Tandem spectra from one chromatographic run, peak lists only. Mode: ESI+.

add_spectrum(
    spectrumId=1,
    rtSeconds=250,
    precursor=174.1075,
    peak_list=[(132.1021, 100), (118.0632, 72), (117.0570, 43), (128.0482, 38), (132.0440, 37), (140.0476, 32), (128.1068, 31), (103.0535, 30), (130.0603, 20), (115.0545, 18), (142.0649, 17), (128.0608, 16), (97.0644, 15), (95.0592, 14)]
)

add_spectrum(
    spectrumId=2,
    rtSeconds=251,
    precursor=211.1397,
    peak_list=[(154.0730, 100), (98.0588, 77), (138.1269, 50), (183.1493, 40), (114.0904, 32), (155.1537, 21), (153.0653, 16), (155.0782, 10), (127.0859, 7), (137.0706, 6), (112.0255, 6), (139.1304, 5), (126.0780, 5), (184.1525, 5)]
)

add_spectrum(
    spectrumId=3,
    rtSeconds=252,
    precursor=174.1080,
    peak_list=[(132.1007, 100), (128.1052, 34), (132.0443, 28), (103.0526, 17), (129.0434, 17), (105.0415, 14), (118.0642, 14), (117.0668, 10), (142.0500, 10), (120.0823, 9), (117.0552, 8), (128.0544, 8), (132.0799, 8), (104.0609, 8)]
)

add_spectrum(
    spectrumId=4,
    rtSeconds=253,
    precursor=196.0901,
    peak_list=[(182.0835, 100), (103.0528, 58), (149.1071, 52), (98.0590, 45), (129.0701, 44), (122.0596, 43), (154.0664, 41), (128.0613, 33), (181.0784, 26), (121.0753, 24), (120.0807, 20), (191.0865, 18), (107.0485, 18), (169.1322, 16)]
)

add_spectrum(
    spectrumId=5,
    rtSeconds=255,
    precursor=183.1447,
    peak_list=[(115.0530, 100), (168.0682, 21), (181.0760, 16), (116.0569, 15), (142.0648, 12), (103.0531, 11), (154.0655, 11), (167.0607, 10), (169.0775, 8), (141.0561, 7), (117.0571, 7), (135.0889, 6), (97.9677, 6), (137.1053, 5)]
)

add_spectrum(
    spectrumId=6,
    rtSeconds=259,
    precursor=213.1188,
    peak_list=[(114.0905, 100), (211.1440, 72), (138.1268, 48), (154.0732, 47), (98.0587, 34), (183.1492, 23), (166.1222, 16), (153.0654, 13), (127.0861, 10), (115.0933, 8), (110.0590, 8), (155.1540, 7), (194.1181, 7), (139.1306, 6)]
)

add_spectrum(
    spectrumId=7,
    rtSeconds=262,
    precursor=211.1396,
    peak_list=[(114.0905, 100), (98.0589, 95), (138.1271, 63), (154.0732, 48), (183.1490, 30), (127.0861, 11), (110.0592, 10), (155.1540, 10), (166.1227, 9), (153.0656, 9), (194.1176, 7), (115.0940, 7), (139.1302, 7), (96.0791, 6)]
)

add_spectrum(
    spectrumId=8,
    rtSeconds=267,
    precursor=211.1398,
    peak_list=[(98.0587, 100), (114.0903, 57), (138.1270, 43), (154.0732, 35), (183.1494, 23), (127.0858, 9), (155.1538, 8), (153.0651, 6), (194.1175, 5), (110.0593, 5), (139.1307, 5), (99.0624, 4), (120.0802, 4), (96.0794, 4)]
)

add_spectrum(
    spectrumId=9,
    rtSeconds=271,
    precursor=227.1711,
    peak_list=[(224.1172, 100), (169.0761, 72), (196.0877, 39), (98.0954, 28), (142.0642, 22), (225.1214, 22), (155.0604, 20), (168.1009, 17), (114.0907, 13), (182.0839, 12), (167.0595, 12), (115.0538, 11), (128.0497, 10), (210.1497, 10)]
)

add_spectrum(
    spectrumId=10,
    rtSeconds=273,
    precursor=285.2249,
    peak_list=[(114.0905, 100), (142.0855, 40), (230.1978, 28), (213.1690, 12), (227.1751, 9), (120.0799, 8), (115.0936, 8), (243.1489, 7), (158.0601, 6), (199.1804, 6), (131.1285, 5), (185.1649, 5), (166.0860, 5), (221.0924, 5)]
)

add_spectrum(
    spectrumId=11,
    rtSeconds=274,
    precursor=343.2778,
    peak_list=[(188.0705, 100), (146.0595, 51), (159.0922, 21), (144.0804, 15), (116.0694, 14), (132.0803, 11), (205.0965, 8), (118.0644, 8), (130.0639, 7), (170.0606, 7), (143.0727, 5), (114.0900, 4), (98.0956, 4), (142.1226, 4)]
)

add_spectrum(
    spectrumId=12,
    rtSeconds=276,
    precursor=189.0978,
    peak_list=[(144.0801, 100), (118.0644, 47), (115.0532, 28), (143.0727, 28), (117.0677, 16), (145.0839, 13), (117.0570, 12), (146.0596, 11), (142.0639, 8), (131.0481, 8), (128.0489, 7), (155.0596, 7), (103.0528, 6), (172.0761, 6)]
)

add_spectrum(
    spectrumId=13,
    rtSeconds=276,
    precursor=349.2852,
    peak_list=[(188.0705, 100), (205.0969, 33), (159.0917, 17), (146.0594, 12), (189.0737, 12), (116.0698, 8), (144.0649, 5), (206.0999, 4), (144.0796, 3)]
)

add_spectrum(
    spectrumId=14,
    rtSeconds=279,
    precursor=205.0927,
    peak_list=[(118.0642, 100), (120.0797, 67), (146.0589, 59), (115.0532, 45), (132.0801, 43), (143.0719, 33), (142.0647, 32), (117.0566, 29), (130.0651, 29), (144.0797, 28), (103.0527, 25), (170.0603, 16), (130.1224, 14), (188.0706, 14)]
)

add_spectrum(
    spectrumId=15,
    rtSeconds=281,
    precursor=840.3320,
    peak_list=[(213.1232, 100), (205.0966, 30), (488.2500, 25), (534.2937, 22), (116.0705, 18), (245.1285, 17), (188.0702, 15), (230.1135, 13), (214.1257, 13), (326.2064, 13), (304.1658, 13), (489.2516, 12), (556.2748, 11), (360.1931, 11)]
)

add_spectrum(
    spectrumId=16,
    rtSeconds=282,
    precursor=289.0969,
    peak_list=[(114.0902, 100), (144.0801, 56), (142.0862, 16), (115.0938, 10), (145.0836, 7), (230.1982, 6), (213.1705, 6), (289.1004, 5), (116.0696, 5), (100.0202, 4), (131.1285, 3), (110.0692, 3), (98.0945, 3)]
)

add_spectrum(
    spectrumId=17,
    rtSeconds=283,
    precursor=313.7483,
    peak_list=[(114.0903, 100), (142.0855, 86), (213.1597, 41), (188.1757, 24), (185.1648, 19), (313.7518, 12), (301.2598, 10), (196.1331, 8), (143.0891, 7), (227.1751, 7), (220.1678, 6), (115.0936, 6), (171.1489, 6), (150.1292, 5)]
)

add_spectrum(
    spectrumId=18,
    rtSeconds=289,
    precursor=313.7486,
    peak_list=[(114.0903, 100), (142.0856, 91), (185.1647, 29), (188.1757, 23), (213.1597, 20), (227.1754, 19), (301.2600, 14), (143.0890, 7), (115.0937, 7), (313.7523, 6), (199.1805, 5), (171.1492, 5), (196.1332, 4), (174.1600, 4)]
)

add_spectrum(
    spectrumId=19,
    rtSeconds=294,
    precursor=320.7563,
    peak_list=[(114.0903, 100), (142.0855, 99), (227.1753, 49), (188.1756, 27), (199.1802, 17), (320.7596, 13), (301.2597, 12), (196.1331, 9), (143.0889, 7), (115.0936, 6), (157.1372, 6), (171.1490, 5), (228.1785, 5)]
)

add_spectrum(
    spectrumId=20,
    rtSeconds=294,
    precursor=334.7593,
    peak_list=[(114.0903, 100), (142.0856, 80), (213.1605, 43), (326.2452, 37), (185.1647, 35), (230.1976, 16), (334.7629, 13), (327.2485, 7), (115.0936, 6), (143.0890, 6), (131.1283, 5), (214.1643, 5), (227.1757, 4), (100.0744, 4)]
)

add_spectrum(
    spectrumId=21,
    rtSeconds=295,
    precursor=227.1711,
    peak_list=[(114.0907, 100), (110.0684, 79), (130.0634, 74), (144.0820, 67), (138.0899, 56), (118.0660, 48), (181.0977, 46), (99.0066, 45), (125.0703, 43), (182.0844, 35), (129.1012, 32), (115.0520, 30), (132.0674, 28), (169.0742, 25)]
)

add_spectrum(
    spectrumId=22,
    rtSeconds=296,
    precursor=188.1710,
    peak_list=[(144.0445, 100), (116.0482, 43), (118.0642, 32), (143.0713, 23), (117.0524, 23), (103.0528, 20), (142.0624, 19), (146.0597, 19), (145.0465, 18), (144.0794, 16), (144.0639, 14), (132.1017, 13), (146.0950, 13), (100.9308, 12)]
)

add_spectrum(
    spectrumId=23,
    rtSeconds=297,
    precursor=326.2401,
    peak_list=[(114.0906, 100), (115.0936, 46), (116.0698, 36), (142.0859, 31), (188.0706, 28), (146.0594, 16), (116.0958, 16), (143.0894, 14), (106.9972, 13), (185.1648, 12), (144.0823, 8), (118.0304, 7), (147.0582, 6), (195.0632, 6)]
)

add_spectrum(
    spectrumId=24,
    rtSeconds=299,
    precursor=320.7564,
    peak_list=[(114.0903, 100), (142.0855, 95), (227.1752, 58), (188.1756, 29), (199.1803, 15), (320.7596, 13), (301.2596, 13), (196.1332, 9), (143.0890, 7), (228.1785, 7), (115.0937, 7), (171.1491, 6), (157.1371, 6)]
)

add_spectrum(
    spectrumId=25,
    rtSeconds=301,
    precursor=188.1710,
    peak_list=[(144.0799, 100), (115.0533, 35), (118.0645, 28), (143.0721, 20), (117.0691, 18), (116.0489, 13), (146.0607, 11), (145.0831, 10), (142.0628, 9), (103.0511, 8), (144.0584, 7), (130.0675, 6), (144.0444, 5), (129.0556, 5)]
)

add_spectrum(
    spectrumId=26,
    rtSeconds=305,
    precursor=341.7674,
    peak_list=[(114.0903, 100), (142.0856, 81), (340.2593, 36), (227.1753, 34), (199.1803, 31), (230.1974, 16), (341.7707, 13), (213.1689, 11), (326.2546, 10), (115.0937, 6), (143.0889, 6), (185.1648, 5), (131.1284, 5), (228.1787, 4)]
)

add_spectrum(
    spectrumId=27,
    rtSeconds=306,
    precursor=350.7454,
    peak_list=[(343.2812, 100), (114.0904, 78), (142.0856, 72), (245.1322, 47), (217.1373, 36), (350.7502, 18), (344.2845, 15), (230.1968, 12), (116.0704, 11), (169.1325, 9), (185.1644, 8), (143.0880, 8), (213.1696, 7), (246.1348, 7)]
)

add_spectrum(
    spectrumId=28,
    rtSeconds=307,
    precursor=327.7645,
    peak_list=[(100.1108, 100), (114.0902, 90), (142.0856, 77), (128.1061, 55), (156.1014, 47), (227.1752, 44), (188.1754, 37), (199.1801, 22), (327.7674, 18), (241.1911, 15), (210.1488, 12), (234.1832, 9), (315.2752, 9), (301.2594, 8)]
)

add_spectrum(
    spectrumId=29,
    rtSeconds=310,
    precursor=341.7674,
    peak_list=[(114.0903, 100), (142.0856, 80), (340.2592, 43), (227.1752, 43), (199.1802, 27), (230.1973, 17), (341.7705, 14), (213.1686, 12), (326.2547, 10), (115.0937, 6), (143.0890, 6), (185.1648, 6), (131.1284, 5), (228.1785, 5)]
)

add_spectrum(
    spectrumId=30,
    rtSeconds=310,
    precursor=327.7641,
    peak_list=[(114.0904, 100), (142.0855, 95), (100.1108, 93), (227.1753, 51), (128.1063, 35), (188.1755, 29), (156.1013, 27), (199.1804, 20), (327.7673, 18), (241.1908, 13), (202.1912, 10), (210.1489, 9), (315.2755, 8), (196.1329, 7)]
)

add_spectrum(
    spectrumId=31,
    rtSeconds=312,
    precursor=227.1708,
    peak_list=[(184.0991, 100), (212.0944, 90), (183.0913, 72), (169.0760, 31), (185.1026, 11), (213.0971, 11), (130.0648, 10), (115.0548, 9), (143.0714, 8), (197.0727, 6), (211.0847, 6), (168.0690, 5), (170.0797, 5), (114.0984, 4)]
)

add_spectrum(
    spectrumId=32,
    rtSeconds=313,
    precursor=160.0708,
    peak_list=[(118.0643, 100), (117.0568, 26), (119.0674, 13), (144.0805, 4)]
)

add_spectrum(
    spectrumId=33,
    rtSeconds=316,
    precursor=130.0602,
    peak_list=[(103.0530, 100), (102.0451, 23), (128.0481, 18), (105.0445, 16), (104.0481, 13), (95.0487, 10), (97.9835, 7), (106.0666, 7), (116.9828, 6), (96.9904, 5), (101.0421, 5), (117.0590, 4), (102.9086, 3)]
)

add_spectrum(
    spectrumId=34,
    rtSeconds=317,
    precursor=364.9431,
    peak_list=[(364.9463, 100), (358.9427, 30), (327.7674, 25), (359.2766, 18), (129.1013, 16), (142.0857, 12), (361.2809, 10), (340.2596, 9), (328.2689, 9), (227.1753, 8), (360.9467, 8), (294.8923, 7), (213.1598, 5), (257.1976, 5)]
)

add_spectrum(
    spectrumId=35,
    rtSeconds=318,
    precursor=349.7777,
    peak_list=[(100.1108, 100), (114.0904, 67), (142.0858, 62), (343.2816, 42), (227.1753, 29), (128.1062, 24), (199.1808, 20), (340.2593, 16), (156.1019, 16), (349.7814, 10), (241.1910, 10), (230.1966, 8), (101.1144, 7), (344.2839, 7)]
)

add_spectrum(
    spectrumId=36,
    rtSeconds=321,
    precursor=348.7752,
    peak_list=[(100.1108, 100), (343.2815, 68), (114.0904, 53), (142.0857, 42), (128.1062, 42), (199.1803, 29), (156.1014, 28), (227.1754, 24), (348.7786, 16), (230.1974, 14), (340.2615, 13), (344.2844, 12), (213.1696, 9), (241.1910, 8)]
)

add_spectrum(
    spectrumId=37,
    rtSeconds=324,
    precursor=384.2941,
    peak_list=[(348.7781, 100), (357.2966, 46), (142.0855, 38), (349.2789, 38), (114.0903, 33), (326.2446, 30), (213.1609, 28), (343.2817, 27), (100.1106, 26), (227.1757, 22), (340.2595, 22), (185.1646, 22), (199.1805, 16), (354.2762, 10)]
)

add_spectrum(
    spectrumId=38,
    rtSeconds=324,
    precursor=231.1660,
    peak_list=[(129.1011, 100), (115.0529, 67), (95.0845, 44), (105.0687, 41), (112.0760, 40), (229.1909, 32), (159.1174, 31), (109.1002, 30), (142.0964, 29), (178.0801, 28), (97.0736, 27), (114.0996, 27), (143.0703, 25), (185.0694, 24)]
)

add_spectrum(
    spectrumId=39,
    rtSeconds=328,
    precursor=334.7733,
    peak_list=[(100.1108, 100), (114.0903, 48), (142.0857, 46), (128.1060, 37), (156.1014, 34), (227.1751, 27), (202.1912, 23), (241.1912, 18), (334.7751, 15), (199.1805, 12), (210.1489, 8), (185.1642, 6), (315.2752, 5), (101.1134, 5)]
)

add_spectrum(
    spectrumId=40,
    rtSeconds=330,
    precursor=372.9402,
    peak_list=[(370.2935, 100), (340.2592, 52), (142.0856, 48), (227.1750, 41), (370.7955, 37), (188.1757, 25), (114.0904, 22), (199.1806, 12), (371.2966, 11), (369.9529, 10), (341.2626, 9), (213.1597, 9), (326.2433, 8), (129.1015, 8)]
)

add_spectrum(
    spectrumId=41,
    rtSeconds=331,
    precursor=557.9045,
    peak_list=[(554.4247, 100), (553.9237, 96), (547.9243, 54), (554.9264, 50), (548.4250, 34), (116.0697, 25), (213.1231, 17), (129.1012, 17), (548.9271, 15), (385.2917, 15), (348.7776, 13), (257.1969, 13), (555.4299, 13), (147.0753, 9)]
)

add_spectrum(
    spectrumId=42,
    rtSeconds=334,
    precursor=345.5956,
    peak_list=[(114.0903, 100), (142.0857, 92), (340.2589, 69), (100.1108, 55), (343.2816, 54), (227.1759, 48), (199.1806, 36), (129.1018, 19), (156.1021, 14), (185.1641, 13), (128.1064, 13), (143.0892, 12), (228.1783, 11), (341.2628, 11)]
)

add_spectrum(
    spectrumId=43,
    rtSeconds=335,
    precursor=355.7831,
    peak_list=[(100.1108, 100), (128.1061, 31), (156.1014, 24), (114.0904, 24), (142.0856, 18), (199.1803, 16), (227.1763, 14), (354.2758, 12), (355.7862, 11), (241.1907, 8), (340.2614, 8), (101.1140, 6), (244.2131, 6), (343.2817, 5)]
)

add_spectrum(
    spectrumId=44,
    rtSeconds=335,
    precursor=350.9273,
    peak_list=[(100.1108, 100), (199.1803, 31), (227.1757, 30), (340.2602, 26), (156.1014, 24), (142.0856, 23), (128.1060, 22), (114.0906, 18), (343.2813, 14), (350.9304, 13), (241.1910, 11), (348.7784, 9), (244.2132, 8), (213.1954, 6)]
)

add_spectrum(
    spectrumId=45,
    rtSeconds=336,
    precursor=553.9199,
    peak_list=[(553.9235, 100), (551.2888, 50), (283.1108, 27), (266.0843, 26), (546.9153, 25), (552.2909, 19), (547.4174, 17), (116.0695, 17), (213.1228, 13), (160.0424, 12), (547.9194, 11), (129.1020, 11), (148.0747, 9), (364.9463, 9)]
)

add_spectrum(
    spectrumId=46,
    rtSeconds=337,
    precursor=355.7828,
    peak_list=[(100.1107, 100), (128.1062, 26), (114.0904, 26), (142.0856, 21), (156.1015, 20), (227.1765, 17), (199.1804, 16), (354.2757, 16), (355.7862, 15), (241.1910, 9), (340.2612, 8), (343.2809, 7), (244.2128, 7), (101.1141, 6)]
)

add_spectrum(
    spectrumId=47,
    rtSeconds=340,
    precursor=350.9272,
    peak_list=[(100.1108, 100), (227.1762, 30), (340.2600, 25), (142.0857, 24), (199.1804, 21), (114.0906, 18), (156.1016, 16), (128.1062, 12), (241.1918, 10), (244.2129, 9), (243.1692, 7), (348.7789, 6), (350.9308, 6), (343.2808, 5)]
)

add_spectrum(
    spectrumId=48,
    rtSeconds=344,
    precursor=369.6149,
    peak_list=[(143.1173, 100), (129.1015, 83), (171.1126, 66), (260.1970, 45), (213.1599, 38), (147.1122, 34), (365.9514, 33), (363.9474, 28), (185.1651, 26), (257.1974, 23), (142.0853, 21), (359.2654, 20), (366.2852, 20), (326.2433, 17)]
)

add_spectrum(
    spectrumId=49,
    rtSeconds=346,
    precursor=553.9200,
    peak_list=[(553.9236, 100), (551.2897, 78), (283.1111, 49), (266.0845, 40), (552.2923, 28), (129.1015, 25), (116.0695, 19), (148.0751, 19), (160.0429, 19), (396.1933, 16), (374.2914, 14), (385.2942, 13), (269.1865, 10), (150.0905, 9)]
)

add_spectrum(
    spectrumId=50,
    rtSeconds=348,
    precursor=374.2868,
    peak_list=[(374.2901, 100), (368.2863, 12), (129.1015, 12), (340.2592, 10), (227.1753, 9), (142.0856, 8), (188.1757, 6), (368.9521, 4), (257.1971, 4), (294.8922, 4), (283.7177, 4), (114.0903, 3), (295.2262, 2), (341.2623, 2)]
)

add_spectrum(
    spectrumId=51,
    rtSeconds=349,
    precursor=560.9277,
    peak_list=[(560.9309, 100), (553.9239, 8), (129.1014, 7), (554.4248, 5), (385.2925, 5), (132.1012, 4), (257.1970, 3), (128.1063, 3), (156.1007, 2), (324.2895, 2), (551.9261, 2), (554.9273, 2), (552.4213, 2), (385.7945, 2)]
)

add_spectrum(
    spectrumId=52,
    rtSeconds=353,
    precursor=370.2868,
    peak_list=[(370.2901, 100), (364.2866, 22), (129.1014, 16), (294.8922, 6), (364.9535, 6), (257.1972, 5), (368.2854, 3), (295.2267, 3), (358.9458, 2), (97.0999, 2), (365.2872, 2), (312.2900, 2), (289.2166, 2), (95.0842, 1)]
)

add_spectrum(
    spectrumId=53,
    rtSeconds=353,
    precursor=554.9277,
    peak_list=[(554.9310, 100), (129.1014, 8), (385.2927, 5), (547.9239, 3), (257.1970, 3), (546.4210, 2), (312.2897, 2), (545.9257, 2), (548.4237, 2), (385.7953, 2), (116.0696, 2), (370.2886, 1), (132.1009, 1), (546.9225, 1)]
)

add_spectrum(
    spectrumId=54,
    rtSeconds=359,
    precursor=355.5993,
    peak_list=[(129.1018, 100), (349.9307, 56), (257.1975, 35), (294.8920, 32), (350.2649, 27), (95.0840, 23), (123.1164, 14), (333.9275, 14), (327.9207, 13), (115.0863, 12), (290.2211, 11), (282.2451, 10), (97.0647, 10), (344.2579, 10)]
)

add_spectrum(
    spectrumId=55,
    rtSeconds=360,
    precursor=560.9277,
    peak_list=[(560.9312, 100), (129.1017, 7), (385.2926, 5), (257.1976, 3), (324.2900, 2), (552.4225, 2), (374.2904, 2), (551.9260, 2), (553.9238, 2), (116.0696, 1), (385.7924, 1), (369.9516, 1), (547.9233, 1), (513.3863, 1)]
)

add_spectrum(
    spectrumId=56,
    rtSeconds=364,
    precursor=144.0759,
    peak_list=[(115.0534, 100), (144.0796, 84), (117.0568, 73), (116.0586, 15), (142.0653, 14), (127.0534, 13), (128.0489, 9), (118.0640, 8), (103.0517, 6), (102.0450, 5), (105.0432, 4), (141.0573, 3)]
)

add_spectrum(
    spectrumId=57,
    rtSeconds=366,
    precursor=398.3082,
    peak_list=[(142.0858, 100), (340.2598, 87), (114.0904, 78), (227.1754, 49), (199.1806, 33), (343.2818, 27), (398.3085, 24), (129.1020, 21), (341.2624, 18), (369.9531, 14), (337.9297, 14), (285.2287, 11), (378.2846, 10), (230.1979, 9)]
)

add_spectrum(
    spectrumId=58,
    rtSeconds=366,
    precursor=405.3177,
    peak_list=[(100.1109, 100), (142.0859, 49), (227.1757, 47), (340.2595, 40), (114.0903, 39), (405.3202, 34), (199.1805, 34), (354.2747, 26), (129.1019, 25), (128.1061, 23), (156.1017, 23), (357.2973, 13), (343.2820, 12), (241.1916, 12)]
)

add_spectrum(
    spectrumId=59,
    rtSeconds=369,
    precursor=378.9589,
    peak_list=[(378.9620, 100), (129.1016, 15), (372.9584, 13), (373.2911, 10), (376.7793, 6), (294.8922, 5), (375.2965, 5), (374.9619, 5), (257.1967, 4), (295.2265, 3), (95.0844, 3), (377.2813, 3), (367.2834, 2), (364.9460, 2)]
)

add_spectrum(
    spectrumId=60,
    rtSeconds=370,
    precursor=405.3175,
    peak_list=[(100.1108, 100), (142.0857, 50), (378.9623, 44), (114.0907, 38), (379.2964, 33), (340.2595, 33), (227.1755, 27), (354.2750, 23), (405.3205, 23), (129.1015, 21), (199.1803, 20), (385.2926, 14), (156.1015, 14), (128.1059, 13)]
)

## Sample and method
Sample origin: Photorhabdus or Xenorhabdus
Instrument: impact
Preparation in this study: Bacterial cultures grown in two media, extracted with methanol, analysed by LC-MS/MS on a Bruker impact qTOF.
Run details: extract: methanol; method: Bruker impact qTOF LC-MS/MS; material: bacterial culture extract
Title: PhotoXeno Thai screen
Accession: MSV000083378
